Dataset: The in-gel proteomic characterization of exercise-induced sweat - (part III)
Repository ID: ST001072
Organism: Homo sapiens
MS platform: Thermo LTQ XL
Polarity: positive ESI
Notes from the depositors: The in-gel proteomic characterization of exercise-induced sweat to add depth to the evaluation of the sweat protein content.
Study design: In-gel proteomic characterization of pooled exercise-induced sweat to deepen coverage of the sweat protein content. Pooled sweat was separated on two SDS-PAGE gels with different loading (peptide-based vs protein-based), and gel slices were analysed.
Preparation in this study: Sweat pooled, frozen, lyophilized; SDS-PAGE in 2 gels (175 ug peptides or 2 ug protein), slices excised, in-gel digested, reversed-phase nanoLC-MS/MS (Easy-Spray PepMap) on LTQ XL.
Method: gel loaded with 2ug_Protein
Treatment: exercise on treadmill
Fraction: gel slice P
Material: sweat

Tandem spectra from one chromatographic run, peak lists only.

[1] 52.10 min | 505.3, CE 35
strong (>30%): 487.2 473.2 489.2 283.2
medium (5-30%): 281.1 429.3 488.2 486.4 411.0 469.0 416.8 447.3 371.2 331.3

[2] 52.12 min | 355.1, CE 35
strong (>30%): 267.0
medium (5-30%): 285.0 337.1
weak (<5%): 339.1

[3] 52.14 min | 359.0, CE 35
strong (>30%): 341.0
medium (5-30%): 270.0 343.0 339.0 269.0 327.1 267.8 271.1 359.0
weak (<5%): 318.0 323.1 342.1

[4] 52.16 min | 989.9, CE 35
strong (>30%): 961.1 971.0 949.3 959.9 972.2
medium (5-30%): 943.3 844.4 868.8 939.8 901.7 915.2 958.6 977.2 942.4

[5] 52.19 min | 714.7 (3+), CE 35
strong (>30%): 697.0 696.1 817.5 678.0 653.8 654.7 829.6 601.1 600.1 694.3 621.2 683.0 620.1
medium (5-30%): 695.3

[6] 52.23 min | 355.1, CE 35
strong (>30%): 267.1
medium (5-30%): 285.0 339.1 337.1

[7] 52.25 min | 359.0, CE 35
strong (>30%): 341.0
medium (5-30%): 343.1 270.0 339.0 269.0 326.9 340.1 358.8 342.2 271.0
weak (<5%): 287.1 318.1 268.1 314.5

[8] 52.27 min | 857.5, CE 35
strong (>30%): 817.7 839.2
medium (5-30%): 815.6 683.1 690.4 838.3 797.9 743.0 837.1 831.4 840.1 825.6 721.1 826.9

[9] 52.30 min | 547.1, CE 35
strong (>30%): 527.1 529.0 531.1 528.1
medium (5-30%): 511.1 526.4 530.0 433.1 453.3 488.0 500.0 487.0 503.3 502.4

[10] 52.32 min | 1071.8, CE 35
strong (>30%): 1050.1 1032.3 1049.5
medium (5-30%): 1057.2 1004.7 1053.3 1021.3 1007.7 904.7 1043.1 1013.9 957.0 926.4 996.4

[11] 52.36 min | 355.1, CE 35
strong (>30%): 267.1
medium (5-30%): 284.9
weak (<5%): 339.0 337.1

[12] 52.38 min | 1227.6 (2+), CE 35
strong (>30%): 1587.0 1674.0 1376.7 1837.0 1176.8 1674.9
medium (5-30%): 1984.3 851.5 1651.1 804.5 1209.8 1588.1 453.2 1078.6

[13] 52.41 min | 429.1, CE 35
strong (>30%): 341.1
medium (5-30%): 358.8 411.1 318.8
weak (<5%): 410.1

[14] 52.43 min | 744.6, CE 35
strong (>30%): 684.2 587.0 630.1 727.2 685.1 726.2 678.6 708.1 724.1 697.8
medium (5-30%): 696.6 636.0 705.3 562.8

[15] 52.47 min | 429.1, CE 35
strong (>30%): 341.1
medium (5-30%): 411.1 358.2 410.2 319.0 359.0
weak (<5%): 369.1 428.8

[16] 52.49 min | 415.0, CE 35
strong (>30%): 327.0 321.0
medium (5-30%): 397.2 396.3 344.8 399.1 326.3
weak (<5%): 369.1

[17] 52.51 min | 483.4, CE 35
strong (>30%): 465.0
medium (5-30%): 388.8 447.0 423.9 463.0 437.1 483.1 174.9 465.9 233.0 441.7 439.0 467.0 468.1

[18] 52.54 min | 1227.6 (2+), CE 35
strong (>30%): 1674.0 1587.2 1209.5 1289.9 1205.2 1471.0 1441.5 1697.4 1176.8 1200.8
medium (5-30%): 1299.5 993.0 1376.9 1147.8

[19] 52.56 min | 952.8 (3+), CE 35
strong (>30%): 934.3 1089.9 910.6 931.7 982.7 1078.9 1060.4 1146.6 838.7 1071.1 914.0 1080.0 1139.2
medium (5-30%): 1094.2

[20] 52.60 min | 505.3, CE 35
strong (>30%): 487.1 473.2 489.1 283.2
medium (5-30%): 447.2 281.0 371.3 429.4 417.2 282.1 488.1 485.1 391.0 445.9

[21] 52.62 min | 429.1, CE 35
strong (>30%): 341.1
medium (5-30%): 411.1 358.9 319.1
weak (<5%): 410.2 358.1

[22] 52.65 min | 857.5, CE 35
strong (>30%): 817.6 839.5 838.6 797.4 742.8 840.4 690.2 798.1 837.4 829.7
medium (5-30%): 683.0 805.1 841.6 824.2

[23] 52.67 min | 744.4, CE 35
strong (>30%): 684.8 684.0 586.9 696.5 726.2 678.7 727.1 725.4
medium (5-30%): 630.2 708.0 629.5 631.0 717.5 724.4

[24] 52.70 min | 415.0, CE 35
strong (>30%): 327.0
medium (5-30%): 321.1 397.1 344.9 396.3 399.1
weak (<5%): 344.3 320.4 301.0

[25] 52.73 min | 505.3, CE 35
strong (>30%): 487.1 473.0 488.9 283.1
medium (5-30%): 281.0 447.3 429.3 282.0 417.1 371.3 390.8 410.9 313.3 486.4

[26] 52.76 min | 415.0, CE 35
strong (>30%): 327.0
medium (5-30%): 320.9 396.5 397.2 344.6 399.1
weak (<5%): 300.9

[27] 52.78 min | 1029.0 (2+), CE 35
strong (>30%): 1536.4 521.3 1423.4 1187.4
medium (5-30%): 852.6 1352.5 705.5 1251.9 715.1 806.1 1012.0 1234.9 634.4 1763.6

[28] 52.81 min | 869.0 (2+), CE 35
strong (>30%): 702.4 850.1
medium (5-30%): 851.1 738.0 754.0 733.0 836.9 755.2 809.8 930.3 775.2 945.9 909.4 809.0

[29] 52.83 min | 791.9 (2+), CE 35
strong (>30%): 840.8
medium (5-30%): 773.3 774.2 733.1 677.1 732.0 764.3 692.2 727.1 736.0 755.5 772.5 747.3 771.2

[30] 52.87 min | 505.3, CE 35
strong (>30%): 487.1 473.2 489.1 281.0 283.1
medium (5-30%): 417.1 390.9 447.2 429.4 282.2 488.1 446.0 411.2 504.9

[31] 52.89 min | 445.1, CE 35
strong (>30%): 429.1 426.9
medium (5-30%): 341.1 386.1 428.4 409.0 221.0 351.1 333.1 358.6
weak (<5%): 425.1 402.8 399.2 385.4

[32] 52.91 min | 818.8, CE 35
strong (>30%): 769.6
medium (5-30%): 801.2 800.3 783.2 782.0 775.5 704.9 759.7 772.8 587.0 636.4 784.1 722.7 755.3

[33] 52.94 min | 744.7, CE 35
strong (>30%): 684.1 696.6 586.9 726.3
medium (5-30%): 685.0 725.5 727.0 720.1 631.2 727.6 629.7 630.3 678.9 679.7

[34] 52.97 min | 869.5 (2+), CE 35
strong (>30%): 702.8 851.2
medium (5-30%): 737.8 694.0 910.6 729.3 809.7 754.9 827.6 948.4 738.5 825.3 935.5 832.3

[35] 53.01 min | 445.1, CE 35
strong (>30%): 429.0 427.2
medium (5-30%): 341.2 426.6 351.0 385.8 425.2 409.1 444.9 404.1 417.2 333.0 331.0
weak (<5%): 401.2

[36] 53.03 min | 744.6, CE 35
strong (>30%): 684.2
medium (5-30%): 725.9 726.9 685.1 587.1 694.6 696.4 698.7 704.2 707.6 572.2 609.1 724.5 630.2

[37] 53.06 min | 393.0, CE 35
strong (>30%): 299.1 375.0 279.0
medium (5-30%): 374.2 298.4 281.1 351.9 373.4 364.8 351.0 333.0 346.4 334.0 295.1

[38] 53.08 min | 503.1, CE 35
strong (>30%): 281.1
medium (5-30%): 415.0 485.1 484.3 341.1 298.0 467.0 443.9 389.1 503.0
weak (<5%): 409.2 221.1 462.0 482.7

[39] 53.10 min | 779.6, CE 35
strong (>30%): 726.9 761.3 762.2
medium (5-30%): 665.2 720.0 760.5 727.7 678.7 721.1 683.3 758.6 724.7 643.2 733.1

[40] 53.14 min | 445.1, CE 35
strong (>30%): 429.0 427.1
medium (5-30%): 341.0 426.4 425.0 409.1 399.0 386.1 445.5 351.2
weak (<5%): 333.1 401.0 330.9 417.1

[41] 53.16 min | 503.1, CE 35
strong (>30%): 281.1 485.0
medium (5-30%): 415.2 298.7 484.3 389.0 221.2 483.2 467.1 341.0 443.5 265.1 409.1 366.7

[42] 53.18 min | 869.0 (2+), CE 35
strong (>30%): 702.6 850.1 808.9 851.1
medium (5-30%): 738.0 898.9 853.3 946.9 755.2 754.3 733.1 728.4 846.8 997.9

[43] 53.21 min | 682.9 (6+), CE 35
strong (>30%): 769.6 665.1 664.1
medium (5-30%): 623.0 663.2 646.3 767.6 662.1 587.1 568.1 746.7 783.7 867.6 638.1

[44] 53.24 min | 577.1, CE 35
strong (>30%): 559.1 558.4 517.9 463.0 355.2 556.9
medium (5-30%): 483.0 540.8 577.0 530.9 560.0 489.0 441.0 415.1

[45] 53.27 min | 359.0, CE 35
strong (>30%): 341.1
medium (5-30%): 270.1 327.2 340.4 269.2 358.7 342.9 315.0 317.9 268.2
weak (<5%): 300.2 299.1 271.0 265.0

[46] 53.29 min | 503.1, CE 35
strong (>30%): 281.0 485.1
medium (5-30%): 415.0 484.3 221.1 341.1 298.7 443.9 408.9 483.0 486.9 443.1 389.0 461.2

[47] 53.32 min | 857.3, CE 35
strong (>30%): 817.6 838.6 840.3 815.2 831.5 683.3 839.3
medium (5-30%): 833.5 842.5 778.0 721.2 811.5 820.3 690.4

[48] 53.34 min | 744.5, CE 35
strong (>30%): 684.2 725.8 587.0 629.9
medium (5-30%): 726.9 630.9 685.2 708.0 678.6 698.4 697.3 699.5 681.9 696.5

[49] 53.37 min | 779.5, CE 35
strong (>30%): 760.9 720.0 665.0 743.2
medium (5-30%): 761.9 726.9 644.2 737.8 657.0 710.1 635.3 715.3 758.9 716.3

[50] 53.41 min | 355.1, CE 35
strong (>30%): 267.0
medium (5-30%): 284.9 339.0
weak (<5%): 337.1

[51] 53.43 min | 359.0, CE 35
strong (>30%): 341.0
medium (5-30%): 270.0 269.2 359.0 327.0 343.2 271.0 314.8
weak (<5%): 339.0 318.0 287.0 342.0 268.1 287.9

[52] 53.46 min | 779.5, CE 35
strong (>30%): 761.1 719.9 726.9 742.9
medium (5-30%): 710.8 665.2 683.0 739.2 762.4 759.5 758.6 678.4 768.4 700.6

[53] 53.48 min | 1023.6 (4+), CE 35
strong (>30%): 1230.5 1124.9 1005.1 993.7 1045.4 1082.8 1256.2 1005.7 887.1 1065.3 1089.0 1133.9 985.5 1302.5

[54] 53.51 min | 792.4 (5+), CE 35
strong (>30%): 841.0
medium (5-30%): 774.1 678.0 904.4 856.8 733.0 833.8 851.2 839.3 980.5 754.4 903.3 773.2 835.9

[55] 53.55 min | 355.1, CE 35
strong (>30%): 267.0
medium (5-30%): 284.8 337.1
weak (<5%): 339.1

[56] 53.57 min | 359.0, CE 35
strong (>30%): 341.1
medium (5-30%): 269.1 270.0 340.1 271.0 317.9 358.9 326.9 287.1 268.1 343.0
weak (<5%): 323.1 302.2 288.2

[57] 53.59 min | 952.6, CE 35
strong (>30%): 934.5 933.6 925.5 940.3 838.1 825.6 899.1 938.5 914.3 935.3
medium (5-30%): 884.6 701.2 919.5 889.1

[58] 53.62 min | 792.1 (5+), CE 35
strong (>30%): 840.7 735.8 773.5 732.6
medium (5-30%): 677.9 824.2 774.2 747.5 692.3 750.1 749.3 952.3 833.5 761.8

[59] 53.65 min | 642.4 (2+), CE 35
strong (>30%): 624.1 583.1
medium (5-30%): 527.9 475.9 606.7 625.1 549.0 622.4 579.1 807.6 597.5 595.6 544.4 691.9

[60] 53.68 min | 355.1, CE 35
strong (>30%): 267.0
medium (5-30%): 285.0 337.0
weak (<5%): 339.1
